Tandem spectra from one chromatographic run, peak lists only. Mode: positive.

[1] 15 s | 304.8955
126.022 : 13
132.101 : 19
140.002 : 19
146.116 : 15
154.084 : 11
156.033 : 11
158.012 : 12
163.969 : 100
169.986 : 15
174.045 : 15
181.979 : 92
192.054 : 11
199.991 : 67
288.985 : 24

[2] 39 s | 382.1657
84.960 : 6
138.023 : 4
156.033 : 10
174.044 : 7
184.028 : 91
185.031 : 7
192.055 : 3
202.039 : 100
203.043 : 7
220.049 : 34
237.091 : 2
283.097 : 15
284.099 : 3
301.107 : 4

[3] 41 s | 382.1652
84.959 : 10
138.023 : 4
156.035 : 14
174.044 : 9
184.028 : 100
185.030 : 5
192.055 : 4
202.039 : 80
203.041 : 7
220.049 : 38
221.054 : 2
255.106 : 2
283.097 : 16
301.106 : 2

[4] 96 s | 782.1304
143.070 : 2
144.081 : 100
145.083 : 15
161.107 : 14
162.112 : 4
622.029 : 23
623.033 : 3

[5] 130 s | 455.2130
70.066 : 4
116.070 : 11
120.046 : 6
122.058 : 6
133.077 : 4
140.064 : 4
149.070 : 4
195.077 : 100
196.079 : 6
223.071 : 91
224.071 : 14
232.145 : 4
294.146 : 11
322.138 : 9

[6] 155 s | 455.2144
116.070 : 20
122.058 : 5
166.048 : 3
167.081 : 3
173.095 : 2
195.076 : 58
196.079 : 6
203.101 : 3
223.072 : 100
224.075 : 12
232.144 : 3
294.144 : 10
322.140 : 11
342.171 : 5

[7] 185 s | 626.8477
86.096 : 7
129.101 : 13
157.097 : 7
185.166 : 26
203.104 : 15
213.163 : 15
230.113 : 27
283.174 : 17
284.183 : 10
300.154 : 7
340.197 : 12
397.213 : 8
623.029 : 31
624.034 : 100

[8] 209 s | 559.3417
86.096 : 43
186.126 : 13
189.125 : 12
199.179 : 18
201.123 : 9
212.139 : 16
214.120 : 17
227.176 : 11
240.135 : 100
241.139 : 13
258.144 : 80
259.148 : 14
343.235 : 17
371.230 : 36

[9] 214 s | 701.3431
86.095 : 18
104.053 : 19
159.058 : 19
162.056 : 11
220.133 : 33
225.159 : 16
245.188 : 16
248.128 : 16
267.116 : 37
275.142 : 10
293.095 : 100
294.101 : 16
302.153 : 11
406.180 : 28

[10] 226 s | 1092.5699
557.270 : 7
593.330 : 12
642.358 : 10
652.342 : 15
670.352 : 23
671.355 : 10
727.369 : 8
810.409 : 9
828.419 : 12
909.483 : 12
910.484 : 10
927.493 : 22
1074.566 : 9
1092.566 : 100

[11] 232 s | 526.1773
369.171 : 5
387.185 : 10
388.190 : 3
405.196 : 10
423.203 : 3
467.143 : 5
485.152 : 60
486.152 : 11
487.152 : 7
503.163 : 100
504.167 : 25
505.161 : 6
506.169 : 3
521.172 : 7

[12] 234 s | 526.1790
120.081 : 11
129.104 : 15
157.099 : 9
369.176 : 7
387.186 : 19
405.203 : 16
423.203 : 10
485.149 : 66
486.160 : 12
503.164 : 100
504.168 : 43
505.160 : 10
516.218 : 6
521.183 : 6

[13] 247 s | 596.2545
126.022 : 34
159.115 : 10
199.150 : 10
208.063 : 14
209.131 : 12
227.143 : 47
319.240 : 24
337.249 : 53
338.260 : 19
368.188 : 13
462.268 : 100
463.273 : 23
464.287 : 14
480.273 : 17

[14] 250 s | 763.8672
70.067 : 10
130.066 : 8
155.081 : 7
159.091 : 12
205.098 : 16
302.150 : 100
303.154 : 13
400.195 : 13
416.147 : 8
428.186 : 8
472.202 : 8
586.248 : 8
729.336 : 21
730.335 : 8

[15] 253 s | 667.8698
70.066 : 5
169.132 : 4
183.151 : 7
197.128 : 5
211.142 : 5
229.155 : 100
230.157 : 16
308.198 : 5
352.128 : 4
388.151 : 4
407.266 : 7
584.226 : 4
622.030 : 21
635.411 : 5

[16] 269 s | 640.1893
109.102 : 2
120.080 : 3
502.233 : 5
520.235 : 5
521.243 : 2
522.233 : 2
526.258 : 36
527.257 : 7
538.252 : 9
539.251 : 4
540.248 : 4
544.268 : 8
622.171 : 3
640.188 : 100

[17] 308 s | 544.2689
339.262 : 3
508.247 : 3
526.262 : 4
541.258 : 4
542.240 : 3
544.269 : 100

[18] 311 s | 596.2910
148.000 : 1
542.262 : 2
562.285 : 1
578.286 : 7
579.278 : 3
580.294 : 1
594.280 : 1
596.292 : 100

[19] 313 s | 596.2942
558.269 : 3
560.268 : 2
576.271 : 7
578.282 : 7
579.271 : 2
594.276 : 69
596.291 : 100

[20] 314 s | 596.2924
186.079 : 1
204.089 : 2
576.265 : 2
578.281 : 9
579.284 : 6
580.283 : 1
594.281 : 10
596.293 : 100

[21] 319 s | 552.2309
395.226 : 72
396.229 : 16
413.238 : 100
414.241 : 27
431.249 : 33
432.251 : 13
493.194 : 94
494.198 : 32
495.197 : 10
511.203 : 91
512.205 : 25
513.205 : 7
529.214 : 42
530.213 : 9

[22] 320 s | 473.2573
135.117 : 10
147.117 : 8
149.134 : 15
161.133 : 11
163.147 : 10
175.150 : 13
201.163 : 8
247.172 : 7
275.202 : 16
289.218 : 8
357.281 : 100
358.279 : 34
431.275 : 15
432.284 : 10

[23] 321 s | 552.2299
357.279 : 13
395.227 : 68
396.230 : 20
413.236 : 87
414.240 : 22
431.250 : 34
432.251 : 9
493.194 : 82
494.195 : 19
511.204 : 100
512.208 : 23
529.215 : 81
530.217 : 25
547.223 : 21

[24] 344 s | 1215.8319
437.264 : 1
805.532 : 2
821.523 : 11
822.528 : 6
823.539 : 100
824.544 : 53
825.546 : 15
826.549 : 3
827.535 : 2
828.536 : 1
1215.834 : 2

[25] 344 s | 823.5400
413.238 : 3
429.259 : 8
430.264 : 3
431.245 : 13
435.245 : 3
449.263 : 12
450.260 : 4
465.258 : 3
467.270 : 9
627.884 : 3
805.533 : 13
806.546 : 5
821.523 : 17
823.540 : 100

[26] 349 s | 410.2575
309.263 : 74
355.264 : 100

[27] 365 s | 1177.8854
339.269 : 10
340.273 : 3
357.280 : 100
357.817 : 1
358.283 : 44
359.286 : 6
375.290 : 31
376.293 : 8
393.300 : 4
767.583 : 5
768.587 : 3
785.593 : 26
786.597 : 15
787.601 : 4

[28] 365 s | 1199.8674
357.280 : 1
415.283 : 100
416.286 : 26
417.290 : 4
433.293 : 13
434.297 : 3
608.421 : 1
608.923 : 1
807.575 : 21
808.579 : 11
809.583 : 3

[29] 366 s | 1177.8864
321.259 : 2
339.269 : 12
340.272 : 3
357.280 : 100
358.283 : 48
359.286 : 6
375.290 : 32
376.294 : 8
393.300 : 4
767.583 : 5
768.586 : 3
785.593 : 23
786.597 : 13
787.600 : 3

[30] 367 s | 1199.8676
357.279 : 2
413.267 : 10
414.270 : 3
415.283 : 100
416.286 : 26
417.289 : 4
433.293 : 14
434.297 : 4
608.420 : 2
608.921 : 1
807.574 : 18
808.578 : 10
809.580 : 3

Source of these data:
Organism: Acinonyx jubatus
MS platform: maXis
Preparation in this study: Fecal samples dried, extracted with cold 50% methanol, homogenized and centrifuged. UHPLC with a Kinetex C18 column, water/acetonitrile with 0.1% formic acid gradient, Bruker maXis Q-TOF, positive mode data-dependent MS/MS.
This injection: material: feces; extract: 50% methanol; method: C18 UHPLC, maXis Q-TOF, positive mode; treatment: diet transition phase 2
Dataset: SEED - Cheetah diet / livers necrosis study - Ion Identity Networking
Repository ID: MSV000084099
